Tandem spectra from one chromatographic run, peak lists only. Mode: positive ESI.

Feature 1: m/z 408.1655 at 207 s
331.0813  100
299.0554  51
287.0914  38
272.0678  24
363.1085  17
257.0454  9
284.0312  7
256.0743  4
229.0508  4
408.1664  3
81.0710  3
366.1754  3
336.9347  2
249.1070  2

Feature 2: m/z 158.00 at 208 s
125.0027  100
97.0081  49
106.9924  29
78.9977  14
139.0184  5
102.0916  3
148.0184  3
158.0025  2
111.0238  2
121.0077  1
60.9872  1
57.0707  1
130.0082  1

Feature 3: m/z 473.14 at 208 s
473.1444  100
149.0234  80
385.0919  25
193.0496  24
429.1182  23
359.0749  10
121.0284  8
341.0660  7
65.0394  5
175.0391  4
133.0287  1
147.0437  1
139.0392  1
131.0492  1
177.0553  1

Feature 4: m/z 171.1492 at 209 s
171.1492  100
72.0451  60
89.0715  56
83.0863  15
55.0552  9
148.0184  6
97.0079  6
130.0081  4
69.0705  4
126.9554  3
120.0237  3
88.9531  2
144.9662  2
147.9646  1
128.9511  1
94.0611  1
93.0707  1
78.9977  1
111.0807  1
53.9399  1
153.0914  1
107.0861  1
125.0962  1
129.9541  1

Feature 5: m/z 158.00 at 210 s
125.0028  100
97.0082  49
106.9924  29
78.9977  16
139.0184  5
102.0919  3
158.0029  3
148.0189  2
111.0235  2
121.0082  1
60.9873  1
66.0279  1
57.0708  1
130.0081  1

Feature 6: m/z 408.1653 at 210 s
331.0817  100
299.0553  52
287.0909  41
272.0690  22
363.1081  7
257.0436  5
229.0503  5
190.1599  4
271.0605  4
284.0307  4
408.1644  4
192.8933  3

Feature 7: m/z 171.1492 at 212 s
171.1493  100
89.0716  58
72.0452  55
83.0863  14
55.0552  10
148.0185  8
97.0080  6
69.0707  5
130.0080  4
126.9556  3
144.9664  3
88.9530  3
120.0237  2
97.0651  2
53.9399  1
147.9632  1
128.9511  1
57.0707  1
111.0805  1
153.1274  1
135.1167  1
93.0580  1
78.9977  1
107.0857  1
67.0551  1
94.0610  1
71.9502  1
97.1015  1
95.0862  1
115.9682  1

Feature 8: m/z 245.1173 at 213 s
167.0857  100
199.1118  90
141.0547  46
169.1013  31
195.0807  30
152.0621  30
227.1067  24
91.0548  24
165.0699  22
129.0700  18
213.0910  17
245.1171  17
184.0886  16
115.0545  16
185.0962  15
141.0699  15
154.0778  14
166.0777  11
143.0858  10
157.0650  7
128.0621  5
171.0802  4
153.0698  4
157.1012  4
169.0644  3
183.0806  2
175.0751  2
142.0778  2
86.0970  2
113.0600  2
201.1277  2
212.0837  2
168.0939  1
79.0550  1

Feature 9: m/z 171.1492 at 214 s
171.1492  100
72.0452  56
89.0716  56
83.0862  14
55.0551  9
148.0183  9
97.0082  6
69.0706  5
144.9662  4
130.0083  3
147.9638  3
126.9557  2
120.0237  2
88.9529  1
93.0580  1
53.9399  1
94.0611  1
135.1171  1
153.1272  1
146.9612  1
92.0501  1
125.0966  1
95.0862  1
129.9525  1
57.0706  1
88.9239  1
97.1014  1
107.0859  1

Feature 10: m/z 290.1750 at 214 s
245.1173  100
199.1120  70
167.0855  60
141.0545  38
169.1014  29
227.1067  23
213.0909  18
195.0810  18
152.0622  9
185.0965  9
91.0548  8
129.0697  8
115.0544  7
154.0774  6
143.0857  6
184.0876  5

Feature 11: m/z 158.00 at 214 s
125.0028  100
97.0081  50
106.9924  28
78.9977  16
139.0184  5
148.0187  3
102.0918  3
158.0031  3
121.0079  2
111.0237  2
130.0082  1
60.9872  1

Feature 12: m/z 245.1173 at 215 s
167.0856  100
199.1119  97
141.0547  53
169.1012  39
227.1069  27
195.0806  27
152.0620  25
245.1172  22
91.0548  22
165.0701  20
184.0883  20
213.0911  19
115.0546  18
185.0962  18
129.0699  18
141.0699  17
154.0781  14
143.0856  11
166.0780  9
157.0651  9
157.1012  7
153.0701  6
171.0808  5
128.0620  4
189.0911  4
79.0548  3
142.0777  3
169.0645  3
183.0811  2
175.0755  2
123.0807  1
86.0971  1
117.0705  1
212.0835  1
95.0497  1
105.0700  1

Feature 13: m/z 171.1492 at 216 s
171.1493  100
72.0451  60
89.0716  60
83.0862  13
55.0551  11
148.0184  10
97.0080  6
69.0706  4
120.0238  4
130.0081  3
126.9556  3
147.9638  1
94.0611  1
144.9661  1
88.9530  1
53.9398  1
128.9504  1
107.0861  1
129.9529  1
111.0812  1
146.9615  1
121.9502  1
92.0503  1
103.9401  1
95.0858  1
109.1018  1
93.0705  1
53.0394  1
57.0705  1
79.0547  1
135.1167  1
153.0914  1
83.0497  1
95.0492  1

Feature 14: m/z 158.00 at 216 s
125.0027  100
97.0081  47
106.9924  27
78.9977  15
139.0182  5
148.0185  3
158.0031  2
102.0919  2
121.0076  2
111.0238  1
60.9873  1
130.0081  1

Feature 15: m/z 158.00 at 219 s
125.0028  100
97.0082  48
106.9924  29
78.9977  15
139.0184  5
148.0183  3
102.0918  3
158.0031  2
60.9873  2
121.0079  2
111.0239  1
130.0081  1

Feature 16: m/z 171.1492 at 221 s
171.1493  100
89.0716  59
72.0452  57
83.0862  15
55.0551  8
97.0080  6
148.0186  6
130.0080  4
69.0705  3
144.9662  3
126.9554  3
146.9611  1
120.0238  1
57.0707  1
147.9640  1
129.0701  1
128.9506  1
129.9518  1
107.0860  1
125.0964  1
93.0529  1
93.0581  1
93.0706  1
53.9399  1
105.9557  1
106.9640  1
95.0860  1
121.9503  1
88.9530  1

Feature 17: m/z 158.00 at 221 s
125.0027  100
97.0081  48
106.9924  27
78.9977  16
139.0183  6
148.0186  3
158.0029  3
102.0918  2
121.0075  2
111.0235  2
60.9872  1
130.0083  1

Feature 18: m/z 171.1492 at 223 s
171.1493  100
89.0716  64
72.0452  62
83.0862  16
55.0551  11
148.0184  8
97.0080  5
69.0706  4
144.9661  4
130.0082  3
120.0234  3
147.9641  2
88.9531  1
125.0961  1
107.0860  1
78.9976  1
129.9525  1
126.9555  1
53.9398  1
111.0807  1
81.0703  1
70.9426  1
146.9615  1
92.0503  1
129.0700  1
121.9500  1
129.8735  1

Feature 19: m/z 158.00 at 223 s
125.0028  100
97.0082  48
106.9924  27
78.9977  15
139.0183  5
148.0185  3
158.0030  3
102.0919  2
121.0079  2
60.9872  2
111.0234  1
57.0707  1
130.0080  1

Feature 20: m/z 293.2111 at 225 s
275.2007  100
135.1170  78
93.0705  61
133.1013  41
79.0549  40
69.0706  40
91.0548  40
293.2137  38
143.0704  33
105.0704  32
67.0550  29
239.1793  29
81.0707  28
257.1896  27
107.0860  25
173.1325  24
119.0860  23
95.0860  22
159.1174  14
131.0858  13
151.1121  12
57.0708  12
121.1018  11
147.1171  11
161.0810  11
229.1955  10
117.0702  10
145.1016  9
177.1276  9
97.0654  9
161.1328  9
55.0551  8
95.0499  7
109.1017  4
183.1171  4
171.1165  4

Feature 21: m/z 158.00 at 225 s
125.0028  100
97.0082  50
106.9924  28
78.9978  15
139.0183  5
148.0188  3
158.0031  2
102.0918  2
121.0076  2
111.0236  2
60.9872  1
152.9978  1

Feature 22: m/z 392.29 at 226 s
149.0235  100
150.0268  47
167.0340  19
71.0863  16
57.0708  12
168.0370  10
280.1622  5
121.0286  4
72.0894  4
113.1327  3
279.1598  2
58.0740  1
114.1364  1

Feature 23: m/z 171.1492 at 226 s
171.1494  100
72.0452  52
89.0716  52
83.0863  15
55.0552  9
97.0081  7
148.0188  6
130.0083  4
69.0706  3
120.0238  3
93.0579  2
126.9556  2
144.9663  1
128.9511  1
135.1172  1
147.9646  1
53.9399  1
79.0549  1
88.9531  1
129.9533  1
92.0501  1
143.0856  1
57.0706  1
107.0856  1

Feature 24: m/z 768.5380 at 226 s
376.2597  100
393.2867  57
57.0708  14
209.1294  6
275.1758  3
376.3081  3
302.1854  3
292.2043  3
218.1291  2
293.1854  2
344.0552  2
389.8522  2
253.2189  1
207.0557  1
492.6836  1
97.0787  1

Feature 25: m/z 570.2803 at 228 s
570.2809  100
527.2387  53
429.2635  11
120.9665  10
447.2716  3
411.2527  2
427.4336  1
178.9703  1
348.2415  1
358.3809  1
509.2278  1
380.2884  1
103.0329  1
50.0711  1

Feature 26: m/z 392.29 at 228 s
149.0235  100
150.0269  50
167.0342  17
71.0863  16
57.0708  12
168.0373  7
280.1631  5
72.0898  4
121.0289  4
58.0741  2
113.1329  2
279.1591  1
114.1363  1

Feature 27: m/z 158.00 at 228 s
125.0028  100
97.0082  48
106.9924  28
78.9977  15
139.0181  5
148.0184  3
158.0029  2
102.0918  2
121.0080  2
111.0239  2
130.0085  1
120.0240  1

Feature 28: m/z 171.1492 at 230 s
171.1493  100
89.0716  63
72.0452  54
83.0863  15
55.0551  10
148.0185  7
97.0082  7
69.0706  7
126.9557  3
107.0859  3
135.1171  3
130.0083  3
120.0239  2
97.0649  1
144.9663  1
57.0707  1
93.0702  1
153.1280  1
53.9399  1
81.0705  1
153.0905  1
94.0612  1
129.9530  1
146.9616  1
92.0499  1
121.9503  1
79.0549  1
88.9532  1
147.9637  1
93.0581  1
128.9505  1
147.0786  1
86.9520  1
114.9890  1
69.0343  1

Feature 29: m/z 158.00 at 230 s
125.0027  100
97.0081  49
106.9924  27
78.9977  14
139.0184  5
148.0186  3
158.0028  3
121.0082  2
102.0920  2
111.0235  1
60.9874  1

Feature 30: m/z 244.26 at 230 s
244.2636  100
57.0708  13
62.0609  12
71.0862  9
85.1017  4
66.9379  3
103.0207  1
117.1415  1

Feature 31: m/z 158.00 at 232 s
125.0028  100
97.0082  52
106.9924  28
78.9978  16
139.0183  5
148.0188  3
158.0029  2
121.0080  2
111.0238  2
102.0919  2
60.9871  1
120.0238  1

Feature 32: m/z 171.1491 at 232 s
171.1493  100
89.0716  62
72.0452  52
83.0862  14
55.0551  12
148.0183  9
97.0082  7
130.0083  4
126.9555  4
120.0238  3
69.0705  3
97.1018  3
53.9399  2
107.0859  1
135.1170  1
93.0705  1
125.0965  1
144.9661  1
93.0581  1
97.0655  1
88.9531  1
92.0499  1
81.0708  1
128.9509  1
153.1280  1
79.0550  1
147.9636  1
57.0708  1
78.9978  1
94.0612  1
126.0917  1
95.0858  1

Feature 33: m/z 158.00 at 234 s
125.0028  100
97.0082  50
106.9924  28
78.9977  16
139.0183  5
148.0187  3
158.0031  2
102.0919  2
121.0081  1
111.0237  1
130.0081  1
120.0240  1
60.9875  1

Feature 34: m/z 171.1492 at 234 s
171.1493  100
72.0452  56
89.0716  52
83.0863  13
55.0550  9
148.0185  7
97.0081  6
130.0081  4
69.0705  4
120.0238  3
88.9530  2
67.0985  2
53.9399  1
128.9510  1
78.9975  1
125.0960  1
126.9554  1
147.9642  1
93.0530  1
144.9658  1
107.0860  1
97.0656  1
95.0863  1
93.0581  1
103.9397  1
92.0501  1
97.1016  1
86.9737  1

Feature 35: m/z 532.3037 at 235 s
142.0266  100
532.3048  25
95.0869  2
129.9095  2
195.0111  2
67.0549  1
189.0219  1

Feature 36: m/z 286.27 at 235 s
268.2636  100
286.2741  97
86.0607  35
71.0864  10
100.0762  10
57.0707  9
58.0660  7
104.0710  2
85.1019  2
271.0558  2
195.2157  1
269.7454  1

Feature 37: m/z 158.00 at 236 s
125.0027  100
97.0081  49
106.9924  29
78.9977  15
139.0182  6
148.0184  4
158.0030  3
102.0918  2
121.0076  2
111.0236  1
130.0080  1
60.9874  1
66.0081  1
120.0238  1

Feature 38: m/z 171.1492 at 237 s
171.1492  100
89.0715  59
72.0451  51
83.0862  13
55.0551  9
148.0182  9
97.0082  5
130.0081  3
69.0706  3
126.9557  2
53.9398  2
144.9663  2
93.0580  1
88.9530  1
103.9398  1
57.0706  1
120.0234  1
78.9978  1
107.0862  1
121.9501  1
79.0547  1
153.1274  1
94.0612  1
93.0703  1
92.0502  1
129.9523  1
111.0447  1
147.9651  1
101.0599  1

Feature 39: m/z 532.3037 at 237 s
142.0265  100
532.3024  22
65.8740  21
74.2515  2
125.6574  2
79.2480  2
172.8997  2
56.3759  2
53.7552  2
57.5803  2

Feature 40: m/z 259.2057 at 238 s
105.0704  100
175.1483  41
259.2058  38
241.1951  21
91.0548  13
171.1169  12
161.1325  9
81.0706  6
79.0549  6
67.0551  6
69.0707  5
119.0860  5
129.0700  5
97.0654  4
117.0703  4
157.1013  4
133.1014  4
173.1324  4
95.0861  3
93.0704  3
83.0499  3
131.0857  3
145.1013  3
231.2110  3
159.1169  3
147.1169  2
143.0854  2
149.0960  2
123.1172  2
121.1014  2
107.0859  2
175.1146  2
185.1321  2
199.1484  2
57.0708  2
189.1275  2

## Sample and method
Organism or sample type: Penicillium glabrum
Mass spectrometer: Q Exactive Plus
Preparation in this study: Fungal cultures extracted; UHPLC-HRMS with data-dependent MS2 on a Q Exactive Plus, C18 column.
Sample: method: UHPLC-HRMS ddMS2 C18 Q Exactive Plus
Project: environmental fungi dataset 01
